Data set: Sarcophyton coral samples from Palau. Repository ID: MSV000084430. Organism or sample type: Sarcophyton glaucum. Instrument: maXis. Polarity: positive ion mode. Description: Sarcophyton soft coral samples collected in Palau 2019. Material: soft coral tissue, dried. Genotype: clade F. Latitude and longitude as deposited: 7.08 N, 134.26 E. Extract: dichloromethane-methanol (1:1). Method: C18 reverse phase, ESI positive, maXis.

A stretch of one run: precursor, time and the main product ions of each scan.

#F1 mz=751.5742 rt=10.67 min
strong (>30%): 751.573
weak (<5%): 469.308 694.547 695.547 748.563 749.575

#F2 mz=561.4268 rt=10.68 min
strong (>30%): 561.426
medium (5-30%): 95.016 307.192 559.515
weak (<5%): 81.031 93.036 105.040 109.035 131.058 147.088 149.069 158.937 159.092 161.071 163.087 189.140 196.076 203.119 277.197 282.261 285.208 303.180 308.192 325.206 558.455 558.518 559.134 559.464

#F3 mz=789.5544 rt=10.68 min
strong (>30%): 789.553
medium (5-30%): 279.072 297.083 729.533 786.590 787.592
weak (<5%): 207.079 217.065 233.061 235.080 251.079 261.057 262.066 280.076 281.081 353.150 505.272 506.283 562.341 617.399 618.409 673.463 674.458 677.427 678.429 730.529 731.544 732.533

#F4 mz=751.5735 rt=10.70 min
strong (>30%): 751.574
medium (5-30%): 694.544
weak (<5%): 361.264 438.294 469.309 470.308 597.449 630.543 685.554 695.544 696.549 748.562 749.576

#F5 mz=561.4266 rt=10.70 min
strong (>30%): 561.426
medium (5-30%): 95.016 307.191 308.197 559.515
weak (<5%): 81.033 93.035 119.054 121.070 123.051 123.089 131.057 133.073 145.073 149.070 155.061 161.070 161.107 163.090 171.095 173.110 175.125 277.199 285.208 325.204 559.127 559.378 559.459

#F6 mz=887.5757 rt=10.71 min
strong (>30%): 591.260 592.264 609.271
medium (5-30%): 531.237 532.240 549.248 559.235 560.235 593.269 608.264 610.275 869.564 870.566 884.634 885.633 887.576
weak (<5%): 503.244 548.241 550.251 558.225 590.256 594.270 611.280 612.283 694.548 871.568

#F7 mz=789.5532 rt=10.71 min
strong (>30%): 789.554
medium (5-30%): 279.072 297.084 677.423 729.532 730.535 786.591 787.597
weak (<5%): 207.080 217.066 224.181 233.057 235.081 251.074 261.061 280.074 317.162 333.128 353.150 354.154 505.279 617.400 618.397 659.434 674.462 678.428 731.529 787.509

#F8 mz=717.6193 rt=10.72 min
strong (>30%): 352.311 416.312
medium (5-30%): 108.016 353.315 398.300 417.316 418.313
weak (<5%): 90.003 334.298 349.188 354.317

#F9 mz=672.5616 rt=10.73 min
strong (>30%): 352.311 416.313
medium (5-30%): 90.003 108.016 334.298 353.315 417.313 422.298 607.470
weak (<5%): 354.317 358.296 398.302 418.310 612.534 669.537 670.527

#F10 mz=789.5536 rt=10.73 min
strong (>30%): 789.552
medium (5-30%): 279.071 297.083 729.530 786.588 787.595
weak (<5%): 97.067 187.048 207.082 217.068 233.067 235.079 251.075 261.058 261.097 280.075 298.087 353.148 354.149 387.235 505.276 617.404 618.404 674.463 677.436 678.430 730.533 731.544

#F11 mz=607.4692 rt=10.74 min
strong (>30%): 607.470
medium (5-30%): 323.187
weak (<5%): 90.941 107.053 186.129 209.098 237.095 296.322 324.190 325.206 349.202 351.215 352.382 353.199 355.216 592.471 604.504 605.319 605.449 605.495

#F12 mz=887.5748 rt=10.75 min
strong (>30%): 591.259 592.264 609.270
medium (5-30%): 531.238 549.246 559.233 593.262 608.263 610.275 869.562 870.566 884.632 885.635 887.577
weak (<5%): 532.239 548.243 550.247 560.234 590.250 611.279 885.568

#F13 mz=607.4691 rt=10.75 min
strong (>30%): 607.469
medium (5-30%): 323.186 604.507 605.462
weak (<5%): 109.068 149.067 161.071 161.106 173.109 199.124 237.095 296.321 297.319 305.234 321.170 324.186 325.205 341.199 349.201 349.223 350.204 351.228 352.385 353.200 355.213 544.465 604.402 605.390

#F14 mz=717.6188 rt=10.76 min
strong (>30%): 352.311 416.313
medium (5-30%): 108.016 349.190 353.315 417.316 418.310
weak (<5%): 90.002 147.090 149.107 184.050 334.300 350.191 354.316 369.340 370.346 398.302 399.299 579.439 580.440 656.565 714.530 714.578 715.556

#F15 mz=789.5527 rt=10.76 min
strong (>30%): 279.071 789.554
medium (5-30%): 233.062 251.073 297.083 298.088 729.534 786.592 787.591
weak (<5%): 205.064 207.084 217.068 261.062 269.085 280.073 281.076 307.140 335.141 353.149 505.279 617.399 618.416 674.469 677.427 678.440 730.540 731.540 787.708

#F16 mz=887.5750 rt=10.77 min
strong (>30%): 591.260 592.263 609.270
medium (5-30%): 531.238 549.248 559.233 593.265 608.264 610.275 869.564 870.566 885.559 887.575
weak (<5%): 532.241 548.240 550.251 560.235 590.253 607.257 611.278 820.633 884.630

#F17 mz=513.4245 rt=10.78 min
strong (>30%): 513.424
medium (5-30%): 256.248 283.248
weak (<5%): 228.214 255.213 257.250 274.260 284.255 356.375 357.380 510.581 511.231

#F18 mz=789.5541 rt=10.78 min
strong (>30%): 279.073 789.551
medium (5-30%): 251.075 280.075 297.084 617.403 729.527 730.537 787.596
weak (<5%): 184.052 205.065 233.063 235.078 261.059 269.086 277.162 281.078 298.086 353.150 362.232 421.250 505.267 618.402 677.422 678.431 731.528 786.603 787.690

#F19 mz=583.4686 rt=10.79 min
strong (>30%): 564.534 581.451 583.467
medium (5-30%): 266.269 280.248 282.262 284.281 300.283 325.200 327.219 328.219 546.522 547.522 565.540 566.550 567.558 580.444 580.628 581.644
weak (<5%): 97.068 109.070 123.085 264.253 285.290 318.292 329.197 566.496 581.278

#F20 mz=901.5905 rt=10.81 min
strong (>30%): 591.259 592.263 623.286 901.589
medium (5-30%): 531.238 559.232 563.264 593.266 622.278 624.289 869.565 870.564
weak (<5%): 532.239 560.239 564.270 590.253 625.276 871.570

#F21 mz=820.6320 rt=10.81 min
strong (>30%): 820.632
weak (<5%): 524.335 759.530 818.619 818.710

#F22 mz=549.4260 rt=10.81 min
strong (>30%): 549.426
medium (5-30%): 307.189
weak (<5%): 93.036 95.015 105.039 107.054 109.068 119.056 121.069 123.049 131.056 133.073 135.088 143.056 147.090 149.069 159.092 161.069 161.105 173.110 175.088 197.111 285.200 289.205 295.152 296.317 308.194 546.460

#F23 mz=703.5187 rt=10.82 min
strong (>30%): 703.513
medium (5-30%): 591.387 592.391
weak (<5%): 147.090 161.106 190.099 276.142 286.131 304.140 311.258 322.154 350.148 377.215 388.242 434.286 435.289 436.290 462.284 479.253 480.251 593.396 700.560 701.552

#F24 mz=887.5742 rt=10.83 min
strong (>30%): 591.259 592.263 609.270
medium (5-30%): 531.237 549.246 559.232 593.266 608.262 610.273 869.563 870.566 887.574
weak (<5%): 532.240 548.240 550.253 560.235 590.251 611.276 871.571

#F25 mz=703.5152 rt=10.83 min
strong (>30%): 703.514
medium (5-30%): 591.387
weak (<5%): 190.103 286.130 304.141 322.153 350.151 422.265 434.283 461.250 462.278 479.258 480.261 592.389 593.392 647.451 700.553 701.568

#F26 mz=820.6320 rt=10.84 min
strong (>30%): 820.631
weak (<5%): 147.089 258.134 348.134 490.198 586.519 587.523 752.549 753.553 759.536 760.534 816.722 817.394 817.587 817.614 817.716 818.626 818.694

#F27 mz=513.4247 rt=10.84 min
strong (>30%): 513.424
medium (5-30%): 256.246 283.249
weak (<5%): 88.039 228.214 274.259 284.253 309.124 381.795 510.582 511.219 511.427

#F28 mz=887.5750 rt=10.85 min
strong (>30%): 591.260 592.263 609.270
medium (5-30%): 531.237 549.248 559.233 593.266 608.264 610.273 869.564 870.567 887.574
weak (<5%): 532.240 548.240 550.253 560.236 590.249 611.277

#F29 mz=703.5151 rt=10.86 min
strong (>30%): 703.515
medium (5-30%): 591.387 592.390
weak (<5%): 286.133 304.141 322.154 350.154 461.246 462.279 479.258 480.264 593.391 647.446 700.551 701.547

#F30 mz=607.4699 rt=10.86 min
strong (>30%): 607.469
medium (5-30%): 323.186
weak (<5%): 99.011 107.056 121.069 133.072 149.020 149.073 167.032 195.096 239.076 281.038 282.267 299.051 299.297 303.010 324.191 325.203 337.262 348.246 349.203 352.382 355.056 355.216 604.420 604.518 605.451 605.511

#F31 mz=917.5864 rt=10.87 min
strong (>30%): 551.262 552.267 639.281 917.585
medium (5-30%): 553.274 579.257 607.261 640.286 830.586 831.589
weak (<5%): 449.318 554.275 591.263 608.253 621.232 638.273 641.286 779.564 832.569 885.567 886.553 913.753 915.691

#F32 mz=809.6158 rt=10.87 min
strong (>30%): 809.616
weak (<5%): 158.938 369.348 527.349 528.358 555.215 806.601 807.582 807.617

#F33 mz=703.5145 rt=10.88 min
strong (>30%): 703.515
medium (5-30%): 591.386 592.390
weak (<5%): 101.040 190.101 255.194 322.155 479.256 480.260 535.318 593.392 701.538

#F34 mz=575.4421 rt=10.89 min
strong (>30%): 575.442
medium (5-30%): 307.191
weak (<5%): 93.035 95.015 107.055 119.055 121.072 123.052 133.073 143.059 145.075 149.069 150.077 159.093 161.072 163.085 173.106 184.106 187.125 196.071 267.193 285.204 308.196 331.245 437.185 572.471 573.440 573.487

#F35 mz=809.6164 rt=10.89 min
strong (>30%): 809.616
weak (<5%): 157.094 158.939 527.351 528.361 583.256 670.535 806.614

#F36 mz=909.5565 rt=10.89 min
strong (>30%): 537.222 631.252 632.255 909.556
medium (5-30%): 538.232 555.233 556.235 581.217 582.222 587.265 588.264 613.242 614.244 633.259
weak (<5%): 511.244 512.251 513.230 539.231 557.235 589.274 599.230 629.246 630.237

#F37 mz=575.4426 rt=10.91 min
strong (>30%): 575.442
medium (5-30%): 196.072 307.192
weak (<5%): 93.034 95.015 105.036 119.056 121.069 131.056 135.088 145.075 149.071 161.068 161.104 171.086 189.102 197.076 197.109 267.197 285.210 291.218 305.119 308.194 331.247 437.180 572.464 573.439 573.486

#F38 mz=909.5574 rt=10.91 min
strong (>30%): 631.254 632.256 909.556
medium (5-30%): 537.224 538.229 555.233 556.235 581.214 582.209 587.258 588.266 613.242 614.244 633.255
weak (<5%): 511.248 569.249 630.246

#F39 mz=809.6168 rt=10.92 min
strong (>30%): 809.615
weak (<5%): 214.134 361.275 369.343 397.322 403.238 412.272 447.294 527.353 555.215 583.245 745.636 753.584 806.572 806.624 806.714 807.540 807.627

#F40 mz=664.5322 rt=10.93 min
strong (>30%): 408.282 664.532
medium (5-30%): 344.283 409.288 600.531 601.539
weak (<5%): 123.033 136.046 206.131 276.209 279.104 345.284 346.293 362.295 393.261 410.285 411.276 422.300 423.303 495.267 602.536 603.458 661.473 661.525 662.503 662.558 662.604

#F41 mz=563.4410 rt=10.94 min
strong (>30%): 563.441
medium (5-30%): 307.191
weak (<5%): 93.035 105.036 107.054 119.056 121.071 123.085 133.072 143.059 145.077 161.106 169.075 187.129 189.144 199.126 201.109 227.161 262.237 277.124 282.265 308.196 309.206 310.297 403.867 560.515 561.371 561.442

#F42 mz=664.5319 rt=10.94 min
strong (>30%): 408.284 600.531 664.532
medium (5-30%): 279.104 344.283 409.286 422.298 601.535
weak (<5%): 136.047 147.089 147.991 192.113 280.114 345.285 346.295 358.297 359.303 410.280 411.292 423.301 495.254 551.324 602.537 603.453 607.385 661.479 661.548 662.495

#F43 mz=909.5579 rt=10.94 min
strong (>30%): 631.251 632.256 909.557
medium (5-30%): 537.221 538.228 555.236 556.240 581.217 587.263 588.266 613.240 614.246 633.261
weak (<5%): 511.249 558.245 582.221 599.233 629.226 630.235 907.784

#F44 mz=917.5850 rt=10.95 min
strong (>30%): 579.259 639.281 885.556 917.584
medium (5-30%): 503.242 521.250 552.271 565.243 580.267 606.244 607.255 608.257 640.285 641.284 799.555 800.559 886.561 887.563
weak (<5%): 480.244 504.240 553.275 566.245 581.270 609.257 638.271 858.570 859.572 888.572

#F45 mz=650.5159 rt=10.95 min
strong (>30%): 586.516 650.516
medium (5-30%): 330.265 394.268 395.268 563.438 587.521 647.444
weak (<5%): 84.994 113.028 123.088 137.053 246.206 295.146 303.211 331.267 332.282 348.283 349.275 365.197 394.230 395.171 544.461 581.454 588.520 635.501 647.516 648.532

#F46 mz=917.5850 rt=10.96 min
strong (>30%): 579.259 607.254 639.282 640.284 885.557 886.562 917.585
medium (5-30%): 503.241 521.249 552.270 553.272 565.243 566.245 580.264 606.249 608.257 641.287 799.558 800.560 887.564
weak (<5%): 480.249 504.243 581.267 609.263 638.273 843.542 858.570 859.573

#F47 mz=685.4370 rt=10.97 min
strong (>30%): 685.437
weak (<5%): 685.331 685.539

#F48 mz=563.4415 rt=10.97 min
strong (>30%): 563.441
medium (5-30%): 307.191
weak (<5%): 95.015 95.051 105.038 109.035 119.055 121.071 131.056 135.089 145.075 147.090 149.067 157.077 161.107 173.109 189.142 199.128 211.126 227.158 243.191 285.203 308.194 309.201 310.291 560.525 561.378 561.417

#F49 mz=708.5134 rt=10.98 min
strong (>30%): 495.262 551.326 552.329 607.390 608.393 663.454 664.457
medium (5-30%): 439.198 496.266 553.332 609.400 665.462
weak (<5%): 440.197 497.270 708.517

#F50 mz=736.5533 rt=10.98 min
strong (>30%): 736.556
medium (5-30%): 74.059 416.305 480.306 481.308 672.557 673.558
weak (<5%): 75.064 147.089 187.126 226.932 331.176 374.295 417.310 428.365 429.371 482.314 483.296 614.550 615.547 630.536 631.546 668.546 669.548 670.559 674.565 733.592 734.567

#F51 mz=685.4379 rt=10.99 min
strong (>30%): 685.438
